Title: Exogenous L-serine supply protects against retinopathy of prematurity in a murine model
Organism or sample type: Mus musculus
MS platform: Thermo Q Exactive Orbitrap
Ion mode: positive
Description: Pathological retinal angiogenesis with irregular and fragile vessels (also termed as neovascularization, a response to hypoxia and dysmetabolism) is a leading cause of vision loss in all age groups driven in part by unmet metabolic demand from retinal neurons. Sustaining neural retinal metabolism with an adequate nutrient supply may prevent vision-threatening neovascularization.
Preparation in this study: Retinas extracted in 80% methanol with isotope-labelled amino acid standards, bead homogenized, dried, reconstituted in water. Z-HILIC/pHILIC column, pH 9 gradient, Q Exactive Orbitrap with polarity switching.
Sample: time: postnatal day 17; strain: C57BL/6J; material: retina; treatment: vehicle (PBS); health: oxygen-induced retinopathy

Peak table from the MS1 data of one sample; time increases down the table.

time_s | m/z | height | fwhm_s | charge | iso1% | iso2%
166 | 728.5219 | 8.3e4 | 14 | 1 | 51 | -
166 | 447.3460 | 5.7e4 | 12 | - | - | -
166 | 476.1064 | 5.3e4 | 10 | - | - | -
166 | 475.0986 | 5.0e4 | 10 | - | - | -
166 | 654.3312 | 4.8e4 | 8 | - | - | -
166 | 864.5516 | 4.8e4 | 12 | 1 | 68 | -
166 | 466.1103 | 4.3e4 | 10 | - | - | -
166 | 806.1571 | 3.7e4 | 7 | - | - | -
166 | 828.5519 | 3.6e4 | 9 | - | - | -
166 | 303.0486 | 2.6e4 | 8 | - | - | -
166 | 193.1079 | 2.6e4 | 7 | - | - | -
166 | 463.1298 | 2.5e4 | 6 | - | - | -
168 | 599.5025 | 2.3e5 | 13 | 1 | 42 | 12
168 | 704.5214 | 2.2e5 | 16 | 1 | 44 | -
168 | 312.3252 | 1.5e5 | 14 | 1 | 29 | -
168 | 371.1004 | 7.9e4 | 16 | - | - | -
168 | 352.3565 | 6.3e4 | 9 | - | - | -
168 | 680.4792 | 5.9e4 | 14 | 1 | 54 | -
168 | 324.3252 | 5.7e4 | 16 | - | - | -
168 | 423.0553 | 4.6e4 | 12 | - | - | -
168 | 882.5994 | 3.5e4 | 9 | 1 | 57 | -
168 | 764.5574 | 3.2e4 | 14 | - | - | -
168 | 69.8936 | 2.8e4 | 11 | - | - | -
168 | 267.0161 | 2.5e4 | 7 | - | - | -
168 | 629.0467 | 2.4e4 | 11 | - | - | -
168 | 115.5381 | 2.3e4 | 9 | - | - | -
168 | 312.0368 | 2.3e4 | 9 | - | - | -
169 | 804.5523 | 2.5e5 | 14 | 1 | 44 | -
169 | 756.5528 | 2.3e5 | 16 | 1 | 47 | -
169 | 790.5367 | 2.1e5 | 13 | 1 | 39 | -
169 | 748.5259 | 2.0e5 | 35 | 1 | 52 | -
169 | 428.0500 | 2.0e5 | 12 | 1 | 18 | 53
169 | 678.5055 | 1.9e5 | 15 | 1 | 37 | -
169 | 754.5370 | 1.4e5 | 12 | 1 | 44 | -
169 | 858.5990 | 1.1e5 | 14 | 1 | 60 | -
169 | 766.5733 | 1.0e5 | 19 | 1 | 57 | -
169 | 124.9997 | 9.9e4 | 50 | - | - | -
169 | 634.5394 | 9.8e4 | 20 | - | - | -
169 | 774.5414 | 9.4e4 | 31 | - | - | -
169 | 663.4524 | 9.1e4 | 15 | 1 | 52 | -
169 | 420.3099 | 7.5e4 | 15 | - | - | -
169 | 792.5879 | 6.7e4 | 18 | 1 | 61 | -
169 | 365.1199 | 6.2e4 | 7 | - | - | -
169 | 788.5211 | 5.7e4 | 11 | - | - | -
169 | 720.5529 | 5.2e4 | 17 | 1 | 60 | -
169 | 768.5891 | 4.8e4 | 13 | 1 | 50 | -
169 | 744.5888 | 4.4e4 | 12 | - | - | -
169 | 820.5827 | 4.3e4 | 20 | 1 | 75 | -
169 | 325.0886 | 4.3e4 | 7 | - | - | -
169 | 794.6040 | 4.2e4 | 12 | - | - | -
169 | 790.5719 | 3.7e4 | 12 | 1 | 69 | -
169 | 399.2495 | 3.0e4 | 8 | - | - | -
169 | 316.0441 | 2.9e4 | 7 | - | - | -
169 | 195.1220 | 2.9e4 | 72 | - | - | -
169 | 346.2732 | 2.6e4 | 8 | - | - | -
169 | 815.5392 | 2.4e4 | 9 | - | - | -
171 | 388.0189 | 1.4e5 | 12 | - | - | -
171 | 201.1844 | 1.4e5 | 10 | - | - | -
171 | 298.1675 | 1.3e5 | 8 | - | - | -
171 | 750.5421 | 1.1e5 | 54 | - | - | -
171 | 429.0396 | 9.4e4 | 18 | - | - | -
171 | 383.0239 | 7.0e4 | 13 | - | - | -
171 | 658.5396 | 6.3e4 | 14 | 1 | 62 | -
171 | 389.1107 | 5.8e4 | 12 | - | - | -
171 | 372.2886 | 5.7e4 | 12 | - | - | -
171 | 218.2109 | 5.6e4 | 7 | - | - | -
171 | 740.5214 | 4.6e4 | 15 | - | - | -
171 | 840.5512 | 4.5e4 | 12 | - | - | -
171 | 206.1028 | 3.8e4 | 15 | - | - | -
171 | 777.5599 | 3.5e4 | 9 | - | - | -
171 | 179.0923 | 3.1e4 | 10 | - | - | -
171 | 330.0595 | 2.8e4 | 7 | - | - | -
173 | 389.0082 | 2.5e5 | 15 | 1 | 28 | 21
173 | 427.0416 | 2.0e5 | 17 | - | - | -
173 | 149.0591 | 1.4e5 | 5 | - | - | -
173 | 421.3161 | 1.0e5 | 11 | - | - | -
173 | 307.1894 | 1.0e5 | 10 | - | - | -
173 | 267.2100 | 9.7e4 | 17 | - | - | -
173 | 140.0816 | 8.6e4 | 18 | - | - | -
173 | 75.0558 | 7.2e4 | 11 | - | - | -
173 | 87.0557 | 6.2e4 | 18 | - | - | -
173 | 269.2256 | 5.9e4 | 13 | - | - | -
173 | 117.0659 | 5.5e4 | 14 | - | - | -
173 | 156.0764 | 5.0e4 | 13 | - | - | -
173 | 383.9869 | 4.4e4 | 9 | - | - | -
173 | 89.0713 | 4.1e4 | 8 | - | - | -
173 | 154.0971 | 4.0e4 | 13 | - | - | -
173 | 128.0817 | 3.8e4 | 15 | - | - | -
173 | 385.0193 | 3.7e4 | 13 | - | - | -
173 | 170.0919 | 3.5e4 | 15 | - | - | -
173 | 317.1950 | 2.2e4 | 10 | - | - | -
174 | 300.1831 | 2.4e5 | 9 | - | - | -
174 | 327.0069 | 2.4e5 | 9 | - | - | -
174 | 329.0040 | 2.1e5 | 9 | - | - | -
174 | 297.0816 | 2.1e5 | 12 | - | - | -
174 | 221.1166 | 1.8e5 | 11 | - | - | -
174 | 284.2938 | 1.7e5 | 164 | 1 | 24 | -
174 | 294.2055 | 1.5e5 | 10 | - | - | -
174 | 192.1742 | 1.5e5 | 20 | - | - | -
174 | 300.2887 | 1.2e5 | 12 | - | - | -
174 | 392.2532 | 1.1e5 | 11 | - | - | -
174 | 265.9786 | 1.1e5 | 13 | - | - | -
174 | 279.1582 | 1.1e5 | 11 | - | - | -
174 | 382.9789 | 9.8e4 | 29 | - | - | -
174 | 343.9560 | 9.7e4 | 9 | - | - | -
174 | 112.0870 | 9.1e4 | 18 | - | - | -
174 | 303.9243 | 8.4e4 | 9 | - | - | -
174 | 204.0870 | 8.2e4 | 15 | - | - | -
174 | 331.0012 | 7.3e4 | 7 | - | - | -
174 | 160.0245 | 7.1e4 | 9 | - | - | -
174 | 281.0261 | 6.9e4 | 7 | - | - | -
174 | 329.2465 | 6.5e4 | 10 | - | - | -
174 | 137.0819 | 6.4e4 | 19 | - | - | -
174 | 299.0607 | 6.4e4 | 9 | - | - | -
174 | 355.0690 | 6.4e4 | 13 | - | - | -
174 | 292.1026 | 6.3e4 | 9 | - | - | -
174 | 327.2307 | 5.4e4 | 7 | - | - | -
174 | 100.0508 | 5.0e4 | 14 | - | - | -
174 | 300.0123 | 4.9e4 | 11 | - | - | -
174 | 746.5685 | 4.9e4 | 17 | - | - | -
174 | 862.6297 | 4.6e4 | 19 | - | - | -
174 | 265.1460 | 4.4e4 | 7 | - | - | -
174 | 102.0664 | 4.4e4 | 13 | - | - | -
174 | 345.9536 | 4.2e4 | 7 | - | - | -
174 | 332.1185 | 4.1e4 | 7 | - | - | -
174 | 355.0379 | 3.8e4 | 9 | - | - | -
174 | 140.0104 | 3.8e4 | 13 | - | - | -
174 | 141.0768 | 3.6e4 | 13 | - | - | -
174 | 769.5552 | 3.5e4 | 12 | - | - | -
174 | 123.0665 | 3.5e4 | 12 | - | - | -
174 | 155.0923 | 3.3e4 | 8 | - | - | -
174 | 701.5576 | 2.4e4 | 8 | - | - | -
176 | 260.1669 | 1.2e5 | 10 | - | - | -
176 | 300.9912 | 1.2e5 | 7 | - | - | -
176 | 259.9812 | 1.1e5 | 9 | - | - | -
176 | 119.9936 | 1.1e5 | 8 | - | - | -
176 | 306.9104 | 1.1e5 | 20 | - | - | -
176 | 240.9946 | 8.9e4 | 7 | - | - | -
176 | 340.1930 | 8.7e4 | 7 | - | - | -
176 | 203.1060 | 7.6e4 | 9 | - | - | -
176 | 119.0855 | 7.4e4 | 18 | - | - | -
176 | 322.0767 | 7.1e4 | 11 | - | - | -
176 | 286.9791 | 5.7e4 | 7 | - | - | -
176 | 338.9613 | 5.0e4 | 7 | - | - | -
176 | 279.2309 | 4.8e4 | 9 | - | - | -
176 | 299.2572 | 4.4e4 | 10 | - | - | -
176 | 219.1737 | 4.2e4 | 7 | - | - | -
176 | 281.0500 | 4.2e4 | 9 | - | - | -
176 | 167.0335 | 3.8e4 | 7 | - | - | -
178 | 246.1510 | 2.3e5 | 8 | - | - | -
178 | 95.0858 | 1.7e5 | 22 | - | - | -
178 | 172.1691 | 1.6e5 | 7 | - | - | -
178 | 193.1581 | 1.5e5 | 15 | - | - | -
178 | 277.1789 | 1.5e5 | 8 | - | - | -
178 | 293.1079 | 1.4e5 | 7 | - | - | -
178 | 175.1476 | 1.2e5 | 17 | - | - | -
178 | 91.0546 | 1.1e5 | 17 | - | - | -
178 | 181.1216 | 1.0e5 | 7 | - | - | -
178 | 171.1374 | 9.7e4 | 10 | - | - | -
178 | 149.0556 | 8.7e4 | 7 | - | - | -
178 | 209.1528 | 8.1e4 | 7 | - | - | -
178 | 295.1894 | 8.0e4 | 7 | - | - | -
178 | 277.1271 | 7.3e4 | 7 | - | - | -
178 | 235.1322 | 7.2e4 | 7 | - | - | -
178 | 105.0701 | 7.0e4 | 23 | - | - | -
180 | 239.1270 | 2.1e5 | 7 | - | - | -
180 | 163.0747 | 1.8e5 | 8 | - | - | -
180 | 214.1792 | 1.7e5 | 11 | - | - | -
180 | 187.1257 | 1.2e5 | 13 | - | - | -
180 | 500.3780 | 1.2e5 | 15 | - | - | -
180 | 135.1165 | 7.2e4 | 10 | - | - | -
180 | 197.1529 | 7.0e4 | 7 | - | - | -
180 | 326.1772 | 6.3e4 | 7 | - | - | -
180 | 384.9767 | 5.7e4 | 10 | - | - | -
181 | 613.3499 | 1.9e5 | 10 | - | - | -
181 | 235.0897 | 1.6e5 | 8 | - | - | -
183 | 115.0542 | 2.6e5 | 9 | - | - | -
183 | 516.1837 | 2.5e5 | 6 | 1 | 40 | -
183 | 118.0651 | 2.3e5 | 21 | - | - | -
183 | 88.4580 | 1.6e5 | 8 | - | - | -
183 | 143.0068 | 1.5e5 | 9 | - | - | -
183 | 133.9955 | 1.5e5 | 6 | - | - | -
183 | 311.1840 | 1.5e5 | 11 | - | - | -
183 | 69.8929 | 1.5e5 | 6 | - | - | -
183 | 84.6767 | 1.4e5 | 9 | - | - | -
183 | 78.3570 | 1.4e5 | 8 | - | - | -
183 | 290.1410 | 1.1e5 | 9 | - | - | -
183 | 353.8375 | 1.1e5 | 13 | - | - | -
183 | 629.0419 | 1.0e5 | 11 | - | - | -
183 | 170.0960 | 8.5e4 | 28 | - | - | -
183 | 78.3267 | 8.0e4 | 9 | - | - | -
183 | 115.5376 | 7.6e4 | 13 | - | - | -
183 | 69.8923 | 6.2e4 | 8 | - | - | -
183 | 89.7852 | 5.6e4 | 11 | - | - | -
183 | 69.8672 | 5.5e4 | 11 | - | - | -
184 | 154.0772 | 2.5e5 | 9 | - | - | -
184 | 78.3581 | 2.3e5 | 8 | - | - | -
184 | 138.9941 | 2.1e5 | 11 | - | - | -
184 | 341.0465 | 2.0e5 | 9 | - | - | -
184 | 116.0614 | 1.9e5 | 6 | - | - | -
184 | 130.0774 | 1.8e5 | 9 | - | - | -
184 | 237.0901 | 1.7e5 | 9 | - | - | -
184 | 168.0802 | 1.6e5 | 9 | - | - | -
184 | 88.4589 | 1.6e5 | 6 | - | - | -
184 | 143.0851 | 1.5e5 | 11 | - | - | -
184 | 167.0430 | 1.5e5 | 11 | - | - | -
184 | 144.0929 | 1.5e5 | 8 | - | - | -
184 | 144.0564 | 1.5e5 | 7 | - | - | -
184 | 776.5570 | 1.4e5 | 10 | - | - | -
184 | 279.5746 | 1.3e5 | 8 | - | - | -
184 | 343.0441 | 1.2e5 | 9 | - | - | -
184 | 198.1844 | 1.2e5 | 13 | - | - | -
184 | 187.1528 | 1.1e5 | 9 | - | - | -
184 | 489.7097 | 1.1e5 | 6 | - | - | -
184 | 242.0987 | 1.1e5 | 9 | - | - | -
184 | 157.2602 | 1.1e5 | 7 | - | - | -
184 | 127.0379 | 1.0e5 | 9 | - | - | -
184 | 78.3273 | 9.8e4 | 11 | - | - | -
184 | 78.3575 | 9.6e4 | 13 | - | - | -
184 | 303.9197 | 9.2e4 | 20 | - | - | -
184 | 133.9974 | 9.2e4 | 8 | - | - | -
184 | 84.2131 | 8.6e4 | 11 | - | - | -
184 | 157.2601 | 8.5e4 | 11 | - | - | -
184 | 69.8934 | 8.3e4 | 10 | - | - | -
184 | 100.6457 | 8.3e4 | 14 | - | - | -
184 | 172.0877 | 8.2e4 | 11 | - | - | -
184 | 211.1686 | 8.2e4 | 18 | - | - | -
184 | 199.1686 | 7.9e4 | 21 | - | - | -
184 | 123.1167 | 7.6e4 | 22 | - | - | -
184 | 126.9860 | 7.4e4 | 11 | - | - | -
184 | 87.2674 | 7.0e4 | 13 | - | - | -
184 | 84.6782 | 6.2e4 | 10 | - | - | -
184 | 69.0111 | 6.0e4 | 11 | - | - | -
184 | 69.9196 | 5.9e4 | 7 | - | - | -
184 | 78.3887 | 5.5e4 | 11 | - | - | -
184 | 81.1159 | 5.1e4 | 11 | - | - | -
186 | 316.1776 | 2.3e5 | 10 | - | - | -
186 | 367.2679 | 1.7e5 | 8 | - | - | -
186 | 153.0275 | 1.3e5 | 11 | - | - | -
186 | 78.3587 | 1.2e5 | 16 | - | - | -
186 | 462.1552 | 9.6e4 | 13 | - | - | -
186 | 746.6039 | 9.3e4 | 47 | - | - | -
186 | 905.8337 | 8.4e4 | 11 | - | - | -
186 | 87.0440 | 8.3e4 | 6 | - | - | -
186 | 236.0837 | 8.2e4 | 11 | - | - | -
186 | 84.5133 | 8.0e4 | 9 | - | - | -
186 | 179.1053 | 7.7e4 | 8 | - | - | -
186 | 86.1583 | 6.5e4 | 10 | - | - | -
186 | 751.5455 | 6.5e4 | 38 | - | - | -
186 | 226.4545 | 5.9e4 | 14 | - | - | -
187 | 84.6772 | 1.7e5 | 8 | - | - | -
187 | 109.1013 | 1.5e5 | 17 | - | - | -
187 | 177.0460 | 1.2e5 | 11 | - | - | -
187 | 224.0219 | 1.2e5 | 7 | - | - | -
187 | 115.0532 | 1.1e5 | 13 | - | - | -
187 | 165.1633 | 1.1e5 | 22 | - | - | -
187 | 217.1062 | 9.4e4 | 8 | - | - | -
187 | 81.0703 | 7.5e4 | 19 | - | - | -
187 | 181.1581 | 6.8e4 | 14 | - | - | -
187 | 794.5583 | 5.7e4 | 63 | - | - | -
189 | 190.1253 | 2.5e5 | 15 | - | - | -
189 | 206.0725 | 1.9e5 | 10 | - | - | -
189 | 570.2816 | 1.5e5 | 14 | - | - | -
189 | 724.5255 | 1.2e5 | 36 | - | - | -
189 | 137.0818 | 9.2e4 | 5 | - | - | -
189 | 526.3123 | 7.6e4 | 17 | - | - | -
189 | 125.0820 | 7.4e4 | 8 | - | - | -
189 | 464.3129 | 7.3e4 | 9 | - | - | -
191 | 398.3254 | 2.2e5 | 14 | 1 | 28 | -
191 | 424.3408 | 1.5e5 | 15 | - | - | -
191 | 163.1324 | 1.5e5 | 13 | - | - | -
191 | 813.6143 | 8.1e4 | 39 | - | - | -
191 | 396.3098 | 7.0e4 | 11 | - | - | -
191 | 737.5770 | 6.3e4 | 30 | - | - | -
191 | 234.1331 | 6.1e4 | 6 | - | - | -
191 | 201.1016 | 6.0e4 | 6 | - | - | -
193 | 276.1376 | 2.2e5 | 8 | - | - | -
193 | 140.1430 | 2.0e5 | 18 | - | - | -
193 | 181.0789 | 1.2e5 | 5 | - | - | -
193 | 174.1485 | 7.6e4 | 8 | - | - | -
193 | 255.1581 | 5.6e4 | 7 | - | - | -
193 | 158.0960 | 5.6e4 | 11 | - | - | -
193 | 729.5890 | 5.5e4 | 17 | - | - | -
193 | 472.3409 | 3.4e4 | 6 | - | - | -
194 | 553.1182 | 2.3e5 | 14 | 1 | 18 | 45
194 | 321.1954 | 1.7e5 | 7 | - | - | -
194 | 410.1659 | 1.6e5 | 15 | - | - | -
194 | 233.1166 | 1.3e5 | 6 | - | - | -
194 | 502.2916 | 1.1e5 | 13 | 1 | 28 | -
194 | 438.2968 | 1.1e5 | 13 | - | - | -
194 | 251.1270 | 1.1e5 | 7 | - | - | -
194 | 237.1051 | 7.1e4 | 7 | - | - | -
194 | 220.1075 | 4.2e4 | 6 | - | - | -
194 | 347.2417 | 3.0e4 | 19 | - | - | -
194 | 546.3542 | 2.6e4 | 7 | - | - | -
196 | 544.3387 | 2.2e5 | 13 | 1 | 37 | -
196 | 329.1519 | 2.0e5 | 7 | - | - | -
196 | 394.2942 | 1.2e5 | 8 | - | - | -
196 | 204.1048 | 9.0e4 | 6 | - | - | -
196 | 480.3076 | 7.2e4 | 11 | - | - | -
196 | 185.1280 | 5.1e4 | 7 | - | - | -
196 | 456.3156 | 4.3e4 | 7 | - | - | -
196 | 308.0427 | 2.8e4 | 6 | - | - | -
197 | 315.1363 | 2.3e5 | 8 | 1 | 14 | -
197 | 293.1342 | 1.8e5 | 7 | - | - | -
197 | 520.3388 | 1.4e5 | 13 | 1 | 38 | -
197 | 374.2097 | 1.1e5 | 8 | - | - | -
197 | 152.0161 | 8.0e4 | 7 | - | - | -
197 | 262.1221 | 7.2e4 | 11 | - | - | -
197 | 211.1436 | 6.3e4 | 7 | - | - | -
197 | 119.0855 | 6.2e4 | 20 | - | - | -
197 | 165.0906 | 5.6e4 | 6 | - | - | -
197 | 442.3518 | 4.9e4 | 7 | - | - | -
197 | 211.1323 | 4.5e4 | 14 | - | - | -
197 | 165.1131 | 3.7e4 | 25 | - | - | -
197 | 159.1569 | 3.3e4 | 26 | - | - | -
197 | 303.2156 | 2.9e4 | 23 | - | - | -
197 | 187.1259 | 2.5e4 | 9 | - | - | -
198 | 368.2784 | 2.3e5 | 8 | 1 | 23 | -
198 | 454.2915 | 2.1e5 | 11 | 1 | 25 | -
198 | 132.0111 | 7.0e4 | 7 | - | - | -
198 | 392.2784 | 5.0e4 | 5 | - | - | -
198 | 171.1374 | 5.0e4 | 66 | - | - | -
198 | 137.0958 | 3.6e4 | 18 | - | - | -
198 | 298.3459 | 3.1e4 | 5 | - | - | -
199 | 736.5743 | 2.6e5 | 55 | - | - | -
199 | 731.6046 | 1.9e5 | 43 | - | - | -
199 | 149.1169 | 1.8e5 | 7 | - | - | -
199 | 207.1235 | 1.3e5 | 16 | - | - | -
199 | 494.3231 | 1.2e5 | 9 | - | - | -
199 | 416.3359 | 9.3e4 | 10 | 1 | 35 | -
199 | 438.3202 | 3.7e4 | 5 | - | - | -
199 | 270.3146 | 3.6e4 | 13 | - | - | -
201 | 284.3302 | 2.0e5 | 12 | 1 | 24 | -
201 | 468.3073 | 1.9e5 | 7 | 1 | 22 | -
201 | 303.1726 | 1.7e5 | 6 | - | - | -
201 | 222.1070 | 1.1e5 | 10 | - | - | -
201 | 414.3203 | 8.5e4 | 7 | - | - | -
201 | 366.2629 | 7.0e4 | 5 | - | - | -
201 | 223.0514 | 5.8e4 | 11 | - | - | -
201 | 195.1374 | 5.7e4 | 14 | - | - | -
201 | 135.0802 | 2.9e4 | 22 | - | - | -
201 | 164.0522 | 2.6e4 | 9 | - | - | -
202 | 180.1741 | 2.5e5 | 4 | - | - | -
202 | 342.2628 | 2.4e5 | 6 | - | - | -
202 | 388.3045 | 1.5e5 | 6 | - | - | -
202 | 386.2888 | 1.5e5 | 4 | - | - | -
202 | 188.0368 | 1.5e5 | 25 | - | - | -
202 | 384.2730 | 1.3e5 | 4 | 1 | 27 | -
202 | 117.0910 | 1.2e5 | 7 | - | - | -
202 | 190.0890 | 1.1e5 | 6 | - | - | -
202 | 163.1476 | 1.1e5 | 4 | - | - | -
202 | 480.2767 | 1.1e5 | 7 | - | - | -
202 | 233.0043 | 9.6e4 | 9 | - | - | -
202 | 238.0338 | 8.7e4 | 9 | - | - | -
202 | 208.1689 | 8.5e4 | 4 | - | - | -
202 | 383.0138 | 8.5e4 | 9 | - | - | -
202 | 209.1529 | 6.6e4 | 6 | - | - | -
202 | 498.2875 | 6.6e4 | 7 | - | - | -
202 | 338.3405 | 6.5e4 | 79 | - | - | -
202 | 516.2981 | 6.3e4 | 7 | - | - | -
202 | 124.1120 | 5.7e4 | 7 | - | - | -
202 | 256.2990 | 5.5e4 | 6 | - | - | -
202 | 121.1011 | 5.5e4 | 19 | - | - | -
202 | 227.1635 | 5.1e4 | 7 | - | - | -
202 | 213.1478 | 4.7e4 | 11 | - | - | -
202 | 97.0651 | 4.4e4 | 14 | - | - | -
202 | 155.1062 | 4.1e4 | 17 | - | - | -
202 | 147.0549 | 3.7e4 | 10 | - | - | -
202 | 111.0806 | 3.5e4 | 22 | - | - | -
202 | 99.0807 | 3.1e4 | 9 | - | - | -
202 | 205.0408 | 2.8e4 | 20 | - | - | -
202 | 87.0444 | 2.7e4 | 11 | - | - | -
204 | 360.2733 | 1.9e5 | 6 | - | - | -
204 | 291.0704 | 1.5e5 | 17 | - | - | -
204 | 167.1062 | 1.4e5 | 14 | - | - | -
204 | 147.0103 | 1.3e5 | 9 | - | - | -
204 | 358.2575 | 1.2e5 | 5 | - | - | -
204 | 275.1414 | 1.2e5 | 7 | - | - | -
204 | 393.2844 | 1.0e5 | 6 | - | - | -
204 | 105.9536 | 9.3e4 | 13 | - | - | -
204 | 177.0541 | 8.3e4 | 7 | - | - | -
204 | 376.2583 | 7.5e4 | 7 | - | - | -
204 | 312.2159 | 6.9e4 | 6 | - | - | -
204 | 166.0970 | 6.9e4 | 13 | - | - | -
204 | 249.0237 | 5.1e4 | 9 | - | - | -
204 | 128.0527 | 4.8e4 | 16 | - | - | -
204 | 215.1274 | 4.5e4 | 9 | - | - | -
204 | 197.1167 | 4.5e4 | 6 | - | - | -
204 | 302.2316 | 4.4e4 | 5 | - | - | -
204 | 288.1253 | 4.3e4 | 6 | - | - | -
204 | 107.0857 | 4.3e4 | 17 | - | - | -
204 | 102.0916 | 3.7e4 | 29 | - | - | -
204 | 780.5516 | 3.7e4 | 21 | - | - | -
204 | 149.0957 | 3.3e4 | 9 | - | - | -
204 | 151.0304 | 3.2e4 | 12 | - | - | -
204 | 233.0946 | 3.1e4 | 9 | - | - | -
204 | 182.1282 | 3.1e4 | 6 | - | - | -
204 | 125.0960 | 2.9e4 | 31 | - | - | -
204 | 209.1166 | 2.7e4 | 7 | - | - | -
